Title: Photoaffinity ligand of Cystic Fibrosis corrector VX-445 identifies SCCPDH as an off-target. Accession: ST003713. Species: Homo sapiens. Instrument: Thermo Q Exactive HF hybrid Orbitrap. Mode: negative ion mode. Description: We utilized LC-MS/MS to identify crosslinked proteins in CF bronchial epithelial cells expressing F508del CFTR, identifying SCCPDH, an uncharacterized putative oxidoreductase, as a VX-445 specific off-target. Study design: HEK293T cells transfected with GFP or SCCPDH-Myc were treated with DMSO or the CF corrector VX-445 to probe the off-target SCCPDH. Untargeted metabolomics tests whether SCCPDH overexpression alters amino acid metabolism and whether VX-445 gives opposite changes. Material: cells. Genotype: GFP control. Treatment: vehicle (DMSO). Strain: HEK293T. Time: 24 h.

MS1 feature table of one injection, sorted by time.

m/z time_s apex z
98.025 316 5.1e4 -
315.081 316 4.0e4 -
74.025 316 3.4e4 -
147.048 316 8.1e4 1
214.033 317 1.2e5 -
269.088 317 6.3e4 -
310.151 317 3.6e4 -
71.014 317 3.1e4 -
331.055 317 2.5e4 -
179.055 317 1.7e5 1
225.061 317 4.7e4 -
208.072 317 2.6e4 -
266.088 317 2.6e4 -
230.007 318 9.7e4 -
214.048 318 4.5e4 1
565.853 318 3.5e4 -
397.930 318 3.1e4 -
649.815 318 2.4e4 -
481.891 318 4.4e4 -
784.678 319 2.4e4 -
129.962 320 1.4e5 -
802.153 323 6.6e4 -
759.173 323 3.3e4 -
759.670 323 1.9e5 -
844.631 323 1.6e5 1
972.572 323 6.9e4 -
551.768 323 5.1e4 -
1013.056 323 3.5e4 -
889.612 323 2.3e4 1
928.593 323 1.4e5 1
969.575 324 1.7e5 -
758.671 324 1.4e5 -
843.135 324 5.3e4 -
300.878 324 4.9e4 -
885.115 324 4.5e4 -
213.924 324 4.1e4 -
214.919 324 1.6e5 -
1012.555 324 9.9e4 1
384.840 324 8.3e4 -
674.709 324 4.4e4 -
718.192 324 3.7e4 -
969.076 324 3.5e4 -
1011.057 324 3.4e4 -
717.192 324 2.8e4 -
1014.055 324 2.2e4 -
552.762 324 1.1e5 -
468.800 324 8.8e4 1
1010.556 324 7.2e4 -
970.076 324 5.6e4 -
968.575 324 1.9e5 -
130.963 324 1.7e5 -
842.633 324 1.6e5 -
760.670 324 1.2e5 1
636.724 324 1.0e5 1
928.096 324 5.7e4 -
843.632 325 2.3e5 -
970.574 325 2.2e5 -
926.595 325 1.1e5 -
888.610 325 8.8e4 -
887.114 325 5.5e4 1
803.152 325 4.1e4 1
927.096 325 4.0e4 -
676.708 325 3.6e4 -
930.094 325 3.2e4 2
844.134 325 5.9e4 1
760.172 325 4.2e4 1
717.691 325 1.6e5 -
1011.555 325 1.3e5 -
927.594 325 1.8e5 -
887.613 325 9.2e4 -
971.573 325 9.0e4 -
886.115 325 6.9e4 -
1012.057 325 5.0e4 -
801.154 325 4.5e4 -
929.095 325 4.3e4 -
1014.553 325 3.2e4 -
846.630 325 2.8e4 -
675.709 326 4.3e4 -
971.075 326 3.8e4 -
148.043 327 8.9e4 -
835.645 328 2.6e4 -
793.665 329 3.0e4 1
877.626 329 2.4e4 1
112.985 329 2.0e5 -
700.716 330 3.3e4 -
784.678 330 2.8e4 1
483.889 330 2.5e4 -
232.005 330 9.5e4 -
868.641 330 2.3e4 -
567.851 330 2.3e4 -
651.813 330 2.2e4 -
616.755 330 4.1e4 -
289.102 331 1.3e5 1
532.793 331 6.2e4 -
399.928 331 2.8e4 -
364.870 331 6.9e4 -
448.831 331 5.5e4 -
333.092 331 5.3e4 -
280.908 332 6.4e4 -
216.031 332 3.2e4 -
